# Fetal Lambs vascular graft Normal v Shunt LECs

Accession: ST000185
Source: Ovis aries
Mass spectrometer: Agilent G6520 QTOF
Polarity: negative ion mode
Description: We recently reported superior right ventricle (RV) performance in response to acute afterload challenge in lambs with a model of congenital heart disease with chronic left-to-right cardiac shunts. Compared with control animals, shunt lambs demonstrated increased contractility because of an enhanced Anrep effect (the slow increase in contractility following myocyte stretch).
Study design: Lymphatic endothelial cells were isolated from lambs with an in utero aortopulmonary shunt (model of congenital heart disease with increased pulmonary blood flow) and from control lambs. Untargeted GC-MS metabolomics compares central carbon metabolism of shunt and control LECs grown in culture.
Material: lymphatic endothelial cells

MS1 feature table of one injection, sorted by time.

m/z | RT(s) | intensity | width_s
438.854 | 1035 | 1.2e3 | 79
138.870 | 1035 | 9.5e2 | 30
170.832 | 1036 | 1.4e3 | 60
424.840 | 1036 | 1.2e3 | 69
259.008 | 1036 | 1.1e3 | 12
172.009 | 1036 | 9.5e2 | 14
90.019 | 1036 | 8.3e2 | 13
196.879 | 1036 | 8.1e2 | 16
116.960 | 1038 | 1.7e3 | 14
252.904 | 1038 | 1.4e3 | 23
282.251 | 1038 | 1.3e3 | 44
414.809 | 1038 | 1.1e3 | 9
199.043 | 1039 | 1.6e3 | 10
152.045 | 1039 | 1.3e3 | 27
984.998 | 1039 | 8.1e2 | 20
417.092 | 1040 | 1.6e3 | 8
311.167 | 1040 | 8.9e2 | 10
300.016 | 1041 | 1.5e3 | 20
279.029 | 1041 | 1.2e3 | 16
1176.232 | 1041 | 1.0e3 | 180
416.810 | 1041 | 8.2e2 | 8
176.043 | 1042 | 1.0e3 | 18
176.978 | 1042 | 1.0e3 | 10
116.956 | 1045 | 1.7e3 | 24
122.967 | 1045 | 1.4e3 | 59
311.170 | 1045 | 9.1e2 | 32
152.042 | 1046 | 1.0e3 | 9
396.845 | 1047 | 9.1e2 | 18
265.146 | 1048 | 9.3e2 | 10
191.011 | 1049 | 1.4e3 | 6
256.233 | 1050 | 1.1e3 | 6
256.236 | 1051 | 1.2e3 | 45
410.850 | 1051 | 1.0e3 | 12
456.967 | 1051 | 9.3e2 | 29
473.260 | 1051 | 8.1e2 | 12
377.992 | 1052 | 1.7e3 | 25
466.022 | 1052 | 1.4e3 | 10
192.881 | 1052 | 1.4e3 | 24
417.101 | 1053 | 1.1e3 | 12
769.068 | 1053 | 1.0e3 | 8
482.005 | 1053 | 9.0e2 | 10
379.989 | 1053 | 8.7e2 | 26
365.053 | 1053 | 8.6e2 | 6
518.001 | 1054 | 1.4e3 | 12
462.003 | 1054 | 9.9e2 | 10
199.169 | 1055 | 1.2e3 | 166
252.907 | 1055 | 1.2e3 | 7
116.066 | 1055 | 9.8e2 | 11
305.219 | 1056 | 8.7e2 | 22
278.944 | 1057 | 1.0e3 | 77
301.005 | 1059 | 1.2e3 | 6
325.184 | 1059 | 8.1e2 | 28
174.951 | 1060 | 1.3e3 | 5
474.847 | 1060 | 8.7e2 | 9
265.148 | 1061 | 1.0e3 | 14
416.802 | 1061 | 8.8e2 | 11
407.283 | 1061 | 8.6e2 | 7
161.009 | 1062 | 8.2e2 | 9
173.958 | 1063 | 1.3e3 | 47
194.936 | 1063 | 1.2e3 | 13
336.900 | 1063 | 9.1e2 | 13
116.959 | 1064 | 1.8e3 | 37
336.893 | 1064 | 1.1e3 | 12
272.883 | 1064 | 8.2e2 | 15
116.071 | 1065 | 1.0e3 | 35
138.870 | 1066 | 1.0e3 | 15
424.843 | 1066 | 1.0e3 | 7
311.167 | 1066 | 9.1e2 | 22
133.012 | 1067 | 1.5e3 | 7
192.882 | 1067 | 1.2e3 | 30
176.980 | 1067 | 1.2e3 | 5
156.944 | 1067 | 1.0e3 | 5
236.997 | 1067 | 9.8e2 | 18
473.266 | 1067 | 8.6e2 | 12
310.898 | 1067 | 8.3e2 | 10
256.239 | 1068 | 1.1e3 | 12
223.023 | 1068 | 8.9e2 | 56
474.840 | 1069 | 9.4e2 | 31
414.817 | 1069 | 8.2e2 | 7
978.977 | 1070 | 8.7e2 | 73
956.974 | 1071 | 1.6e3 | 257
115.076 | 1071 | 1.1e3 | 129
208.070 | 1071 | 8.5e2 | 12
422.839 | 1072 | 1.1e3 | 15
410.846 | 1072 | 1.0e3 | 7
352.853 | 1073 | 8.8e2 | 28
194.935 | 1074 | 1.7e3 | 22
193.028 | 1074 | 1.6e3 | 7
325.182 | 1074 | 1.0e3 | 8
336.897 | 1075 | 1.4e3 | 19
173.955 | 1076 | 1.2e3 | 12
209.007 | 1076 | 8.4e2 | 38
807.994 | 1077 | 1.4e3 | 14
233.043 | 1077 | 1.1e3 | 26
436.857 | 1077 | 1.0e3 | 16
424.837 | 1077 | 1.0e3 | 74
176.978 | 1077 | 1.0e3 | 9
291.199 | 1077 | 8.2e2 | 51
134.875 | 1079 | 1.0e3 | 107
284.266 | 1079 | 9.3e2 | 77
